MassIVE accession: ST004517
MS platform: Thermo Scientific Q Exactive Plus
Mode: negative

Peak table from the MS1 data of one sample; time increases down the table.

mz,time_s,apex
513.3013,641,1.1e5
332.0414,641,1.1e5
387.2027,641,5.7e5
337.0333,641,2.2e5
430.2270,641,1.9e5
129.9758,641,1.3e5
354.0622,641,1.3e5
407.1747,641,1.1e5
178.9780,641,9.4e4
629.3544,642,2.4e5
529.2843,642,1.7e5
599.2516,642,1.1e5
482.2301,642,1.1e5
215.1291,643,5.6e5
745.3659,643,2.2e5
513.3437,643,3.3e5
514.2850,644,2.1e5
432.2430,644,1.8e5
357.0867,644,1.2e5
371.1173,644,4.8e5
146.9661,645,6.2e5
427.1798,645,5.3e5
453.2863,645,2.7e5
441.2034,645,1.3e5
313.1198,645,1.2e5
607.3142,646,5.3e5
327.2180,646,5.4e5
423.2754,647,6.4e5
499.3282,647,3.1e5
491.2632,647,1.0e5
486.2711,647,9.9e4
483.3333,648,9.8e4
367.1588,649,1.1e5
430.2273,649,1.3e5
415.1438,650,1.2e5
449.2548,650,2.0e5
377.2003,651,9.6e4
285.0407,651,9.0e5
316.1590,651,1.3e5
362.2011,651,1.2e5
499.3281,652,2.8e5
487.2375,652,1.3e5
146.9661,653,5.9e5
379.2129,653,1.9e5
399.1851,653,1.2e5
248.0979,654,3.3e5
452.3138,654,1.1e5
521.3240,654,2.0e5
293.1399,654,1.3e5
450.2978,654,1.1e5
487.2853,655,7.3e5
415.2164,655,5.3e5
481.3176,655,1.9e5
527.2689,655,1.0e5
599.3063,656,1.0e5
643.3705,657,1.1e5
587.2881,657,9.5e5
432.2430,657,5.2e5
423.2758,657,4.0e5
368.1905,657,2.6e5
315.1356,657,2.6e5
657.3498,657,2.3e5
446.2765,657,2.1e5
467.2952,657,1.3e5
574.2812,657,9.6e4
579.2732,657,9.4e4
535.3399,658,3.9e5
146.9661,659,5.9e5
227.1293,659,3.9e5
511.3273,659,1.5e5
401.0883,659,1.1e5
517.2846,659,1.2e5
513.3441,659,1.1e5
391.1800,661,2.0e5
391.2495,661,1.3e5
146.9661,662,5.9e5
426.1962,662,3.3e5
674.3222,662,1.3e5
483.3332,663,5.1e5
423.2755,664,1.0e6
283.1190,664,8.1e5
640.3708,664,1.6e5
430.2272,664,1.9e5
603.2827,665,9.4e4
464.1827,666,7.8e5
242.1764,666,5.8e5
446.2914,666,2.7e5
116.9286,666,6.0e5
466.2653,666,2.9e5
643.3700,666,2.8e5
579.3290,666,2.6e5
528.3446,666,2.2e5
851.5947,666,2.1e5
531.3002,666,2.0e5
397.2054,666,1.9e5
414.2322,666,1.9e5
513.2898,666,1.7e5
872.5196,666,1.6e5
831.5863,666,1.5e5
723.3389,666,1.4e5
465.2385,666,1.4e5
378.0472,666,1.3e5
453.6041,666,1.1e5
191.0352,666,1.1e5
605.2987,666,1.0e5
525.2165,666,1.0e5
553.3384,666,9.6e4
385.1329,667,1.1e6
492.2585,667,1.0e6
90.7327,667,8.1e5
90.6195,667,5.3e5
90.7311,667,3.0e5
97.4391,667,2.6e5
497.3122,667,2.5e5
507.2052,667,2.5e5
84.0092,667,2.4e5
90.8441,667,2.4e5
113.3228,667,2.0e5
521.2736,667,2.0e5
505.2577,667,1.9e5
84.0077,667,1.8e5
101.8214,667,1.7e5
835.5581,667,1.3e5
869.5337,667,1.3e5
868.5294,667,1.2e5
552.2030,667,1.2e5
503.2503,667,1.1e5
959.6283,667,9.8e4
853.5940,667,9.4e4
93.0636,667,9.4e4
490.2809,668,1.6e5
995.6151,668,1.4e5
97.4402,668,1.2e5
332.1539,668,1.1e5
445.1143,668,6.7e5
565.2841,668,2.8e5
514.2783,668,1.7e5
553.2098,668,1.4e5
471.2426,669,2.9e5
543.2557,669,9.8e4
313.1198,669,9.8e4
432.2429,670,3.1e5
540.3372,670,1.8e5
331.2493,670,1.8e5
397.1670,670,1.4e5
535.1461,671,4.4e5
585.3101,671,1.3e5
592.3493,671,1.1e5
283.1553,672,6.7e5
423.2756,672,5.1e5
473.2524,672,2.8e5
529.2843,672,1.5e5
519.3806,672,1.3e5
811.5599,672,1.2e5
528.3003,673,3.8e5
643.3697,673,1.4e5
555.2250,673,1.8e5
645.2931,673,1.1e5
434.2585,674,4.0e5
521.3239,674,1.4e5
227.1292,674,1.2e5
466.1985,674,7.1e5
513.3435,675,1.1e6
414.2323,675,1.8e5
643.2775,675,9.8e4
567.2987,675,9.6e4
336.1599,676,6.6e5
490.2636,676,1.1e5
379.0437,676,2.4e5
481.3173,676,2.1e5
146.9660,677,8.5e5
257.1762,677,6.0e5
473.2523,677,5.6e5
811.5604,677,3.3e5
490.2812,677,2.6e5
499.3281,677,1.9e5
457.1542,677,1.6e5
441.2410,677,1.3e5
402.1958,677,1.3e5
395.2442,677,1.3e5
116.9286,678,4.6e5
420.2428,678,4.6e5
363.1817,678,1.9e5
468.2599,678,1.6e5
603.2831,678,1.3e5
522.3076,678,4.4e5
629.2622,678,1.2e5
651.3864,678,1.2e5
585.2724,678,1.1e5
470.2219,678,1.1e5
553.3387,679,8.3e5
397.2212,679,4.1e5
414.2500,679,3.1e5
365.2102,679,1.6e5
495.2968,679,1.3e5
572.3265,679,1.1e5
436.2317,679,1.0e5
483.1777,679,9.8e4
392.2294,679,8.1e5
414.2114,679,1.1e5
497.3128,679,9.9e4
146.9661,680,6.7e5
551.3595,680,5.8e5
475.2684,680,2.7e5
497.3488,680,1.8e5
492.2971,680,1.6e5
470.2758,680,1.3e5
621.2935,680,1.2e5
554.3164,680,1.1e5
731.3290,680,1.0e5
513.2892,680,9.4e4
469.0757,681,6.1e5
464.0839,681,4.0e5
486.0659,681,3.1e5
613.3597,681,2.7e5
121.0294,681,2.3e5
508.0867,681,1.4e5
501.0134,681,1.3e5
432.2431,681,1.3e5
333.0079,681,1.3e5
803.2070,681,1.2e5
809.3995,681,1.1e5
561.3106,681,1.1e5
517.2847,681,9.7e4
569.3154,681,1.7e5
416.2481,682,8.3e5
499.3282,682,7.9e5
464.1831,682,3.3e5
489.3010,682,2.3e5
513.3022,682,1.4e5
443.2115,683,2.0e5
551.3054,684,4.6e5
520.3285,684,1.8e5
421.1306,684,1.2e5
323.1868,684,1.1e5
572.3267,684,3.4e5
513.3435,684,2.9e5
359.2081,684,2.0e5
519.3807,684,1.4e5
469.2809,685,9.3e5
469.2269,685,7.5e5
423.2755,685,5.0e5
569.3341,685,2.0e5
301.2023,685,1.5e5
495.3331,685,1.4e5
483.3332,685,1.0e6
397.1668,685,8.3e5
116.9286,685,5.3e5
530.1306,685,4.7e5
481.0910,685,3.7e5
513.2875,685,1.7e5
460.1629,685,1.6e5
475.1096,685,1.5e5
745.3655,686,2.8e5
343.2131,686,9.8e4
445.1143,687,8.4e5
497.3490,687,7.2e5
414.2324,687,4.5e5
239.0928,687,1.8e5
568.3313,687,1.1e5
251.1268,688,1.6e5
610.3602,689,7.4e5
555.3121,689,2.6e5
566.3163,689,2.5e5
416.2482,689,6.2e5
583.3133,689,2.9e5
467.2656,689,1.0e5
537.3262,690,1.2e5
483.2065,691,2.7e5
637.3212,691,1.7e5
632.3294,691,1.3e5
527.3235,691,1.2e5
552.1368,691,1.2e5
538.2600,691,1.1e5
489.1409,692,4.1e5
318.1748,692,1.6e5
440.2773,692,1.3e5
442.2813,692,1.1e5
301.1562,692,4.8e5
423.2873,692,4.5e5
497.3126,692,3.5e5
403.2494,692,3.3e5
449.2549,692,2.8e5
572.3258,692,2.2e5
565.2843,692,1.0e5
615.3388,692,1.0e5
513.3438,693,7.8e5
420.2431,693,6.7e5
298.1453,693,1.7e5
621.2944,693,1.3e5
514.2602,693,1.1e5
440.2117,693,7.8e5
448.3075,693,4.2e5
412.2169,693,1.7e5
478.3178,693,1.6e5
627.3757,693,9.9e4
480.2798,694,4.7e5
459.0941,694,3.4e5
101.9810,694,2.5e5
414.2329,694,1.6e5
599.2526,694,1.1e5
503.3387,694,1.0e5
533.1674,695,3.2e5
324.2186,695,2.8e5
452.3024,695,1.2e5
503.1204,696,2.4e5
495.3336,696,1.6e5
511.2739,696,9.4e4
610.3603,696,3.2e5
569.3152,696,1.1e5
469.2270,697,8.0e5
497.3490,697,7.1e5
301.1562,697,4.2e5
229.1449,697,3.1e5
519.3332,697,2.7e5
539.3173,697,2.0e5
465.3225,697,1.5e5
549.1260,697,1.1e5
479.3016,697,1.1e5
577.1929,698,4.1e5
553.3221,698,3.4e5
561.3184,698,1.5e5
406.0420,698,1.4e5
373.1693,698,1.1e5
443.2571,699,7.5e5
187.8613,699,5.7e5
427.2161,699,3.3e5
515.3040,699,2.7e5
507.2052,699,2.6e5
545.2793,699,2.6e5
559.3116,699,2.5e5
492.2587,699,2.4e5
667.3634,699,2.2e5
711.3419,699,2.1e5
497.3124,699,1.5e5
357.0982,699,1.2e5
113.3229,699,1.1e5
101.8214,699,1.1e5
513.2894,699,8.1e5
442.2813,699,5.0e5
553.2109,699,3.6e5
162.8393,699,3.0e5
547.1461,699,2.8e5
571.2935,699,2.7e5
239.1291,699,1.8e5
599.2522,699,1.3e5
555.2107,699,1.1e5
542.3164,699,1.1e5
97.4388,699,1.1e5
624.3391,700,1.0e6
146.9661,700,1.0e6
621.2193,700,2.6e5
307.1191,700,2.6e5
405.2648,700,1.6e5
342.1746,700,1.5e5
513.3436,701,1.0e6
515.3178,701,5.4e5
589.3037,701,3.3e5
621.2935,701,1.4e5
411.1617,701,1.3e5
423.2756,701,7.4e5
469.2808,701,1.0e5
711.2512,702,9.8e5
439.2707,702,3.0e5
591.1724,702,2.2e5
665.2456,702,2.0e5
539.3191,702,1.4e5
681.2042,702,1.1e5
485.2221,703,2.0e5
709.2721,703,1.7e5
377.2009,703,1.1e5
257.1764,704,3.8e5
554.3164,704,3.6e5
214.8804,704,2.3e5
419.2082,704,2.2e5
155.8744,704,1.2e5
311.2233,704,1.0e5
755.2995,704,7.4e5
497.3492,704,5.7e5
399.2215,704,4.2e5
957.5449,704,3.2e5
101.9809,704,2.7e5
635.1986,704,2.0e5
593.3705,704,1.7e5
753.3204,704,1.3e5
799.3266,705,6.8e5
513.2897,705,4.6e5
463.3071,705,4.6e5
563.3073,705,1.1e5
495.3330,706,6.6e5
189.8584,706,3.2e5
693.3707,706,2.2e5
679.2245,706,2.2e5
393.1826,706,1.2e5
797.3473,706,1.2e5
389.2004,706,9.9e4
441.2415,706,7.2e5
505.1901,706,6.0e5
843.3779,706,5.8e5
781.4093,706,5.2e5
